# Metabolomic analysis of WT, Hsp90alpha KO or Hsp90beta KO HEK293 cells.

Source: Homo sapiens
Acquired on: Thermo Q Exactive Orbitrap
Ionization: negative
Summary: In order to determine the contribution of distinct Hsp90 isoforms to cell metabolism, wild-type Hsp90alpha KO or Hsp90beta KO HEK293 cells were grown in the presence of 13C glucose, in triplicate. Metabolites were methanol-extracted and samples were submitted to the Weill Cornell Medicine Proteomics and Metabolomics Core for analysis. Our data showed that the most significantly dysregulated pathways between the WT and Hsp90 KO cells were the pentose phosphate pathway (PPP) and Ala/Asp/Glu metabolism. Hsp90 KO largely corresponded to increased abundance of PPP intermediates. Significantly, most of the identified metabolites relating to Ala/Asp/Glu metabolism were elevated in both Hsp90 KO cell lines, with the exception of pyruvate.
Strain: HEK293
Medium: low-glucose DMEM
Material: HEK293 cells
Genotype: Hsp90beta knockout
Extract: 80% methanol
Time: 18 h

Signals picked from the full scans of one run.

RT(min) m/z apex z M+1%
11.63 179.070 9.6e4 - -
11.63 161.042 6.4e4 - -
11.63 178.992 6.3e4 - -
11.63 78.637 3.6e4 - -
11.65 127.015 4.8e5 - -
11.65 245.097 2.1e5 - -
11.65 221.025 2.0e5 - -
11.65 326.109 2.0e5 - -
11.65 214.033 1.3e5 - -
11.65 185.076 1.2e5 - -
11.65 132.041 1.1e5 - -
11.65 138.031 1.1e5 - -
11.65 131.991 9.6e4 - -
11.65 426.035 8.8e4 - -
11.65 276.039 7.8e4 - -
11.65 232.059 7.1e4 - -
11.65 103.031 7.0e4 - -
11.65 203.023 5.1e4 - -
11.65 106.092 3.6e4 - -
11.67 217.003 4.6e5 - -
11.67 204.004 4.2e5 - -
11.67 87.020 2.2e5 - -
11.67 188.046 1.9e5 - -
11.67 266.005 1.3e5 - -
11.67 132.069 1.2e5 - -
11.67 124.004 1.1e5 - -
11.67 127.051 1.0e5 - -
11.67 418.069 8.5e4 - -
11.67 126.056 8.4e4 - -
11.67 72.989 8.1e4 - -
11.67 404.053 8.0e4 - -
11.67 145.014 7.4e4 - -
11.67 320.055 7.0e4 - -
11.67 168.788 6.8e4 - -
11.67 260.980 4.2e4 - -
11.69 273.038 5.0e5 1 6
11.69 217.083 4.9e5 1 8
11.69 143.108 3.0e5 - -
11.69 256.236 1.3e5 - -
11.69 115.051 1.2e5 - -
11.69 270.101 1.1e5 - -
11.69 278.981 9.1e4 - -
11.69 85.029 8.9e4 - -
11.69 238.977 8.2e4 - -
11.69 156.991 7.6e4 - -
11.69 175.047 7.6e4 - -
11.69 169.025 6.2e4 - -
11.69 280.020 3.6e4 - -
11.71 239.067 4.3e5 - -
11.71 264.083 3.7e5 - -
11.71 269.089 2.7e5 - -
11.71 277.033 2.1e5 - -
11.71 215.022 1.8e5 - -
11.71 187.072 1.3e5 - -
11.71 165.019 1.3e5 - -
11.71 219.034 1.3e5 - -
11.71 189.053 1.2e5 - -
11.71 213.017 1.2e5 - -
11.71 192.070 1.1e5 - -
11.71 247.039 1.1e5 - -
11.71 367.105 9.6e4 - -
11.71 225.986 8.2e4 - -
11.71 343.076 7.8e4 - -
11.71 128.040 7.7e4 - -
11.71 607.134 7.5e4 - -
11.71 204.034 6.8e4 - -
11.71 150.020 6.7e4 - -
11.71 167.046 6.7e4 - -
11.71 153.019 6.1e4 - -
11.71 262.070 4.6e4 - -
11.73 217.036 2.3e5 - -
11.73 239.176 8.5e4 - -
11.73 135.945 6.8e4 - -
11.73 144.992 6.8e4 - -
11.73 192.958 6.8e4 - -
11.73 87.045 5.9e4 - -
11.73 357.091 5.4e4 - -
11.75 154.014 1.6e5 - -
11.75 306.050 1.1e5 - -
11.75 266.088 1.1e5 - -
11.75 246.015 8.5e4 - -
11.75 436.157 8.0e4 - -
11.75 176.981 5.5e4 - -
11.77 155.002 4.9e5 - -
11.77 474.149 4.4e5 1 13
11.77 468.129 2.5e5 1 30
11.77 116.972 2.0e5 - -
11.77 159.030 1.3e5 - -
11.77 127.004 9.3e4 - -
11.77 135.030 5.2e4 - -
11.77 94.925 4.9e4 - -
11.77 176.056 4.8e4 - -
11.77 132.049 4.1e4 - -
11.79 127.015 4.7e5 - -
11.79 144.030 3.3e5 - -
11.79 201.025 3.1e5 - -
11.79 99.009 1.9e5 - -
11.79 155.046 1.7e5 - -
11.79 179.014 1.3e5 - -
11.79 116.929 1.1e5 - -
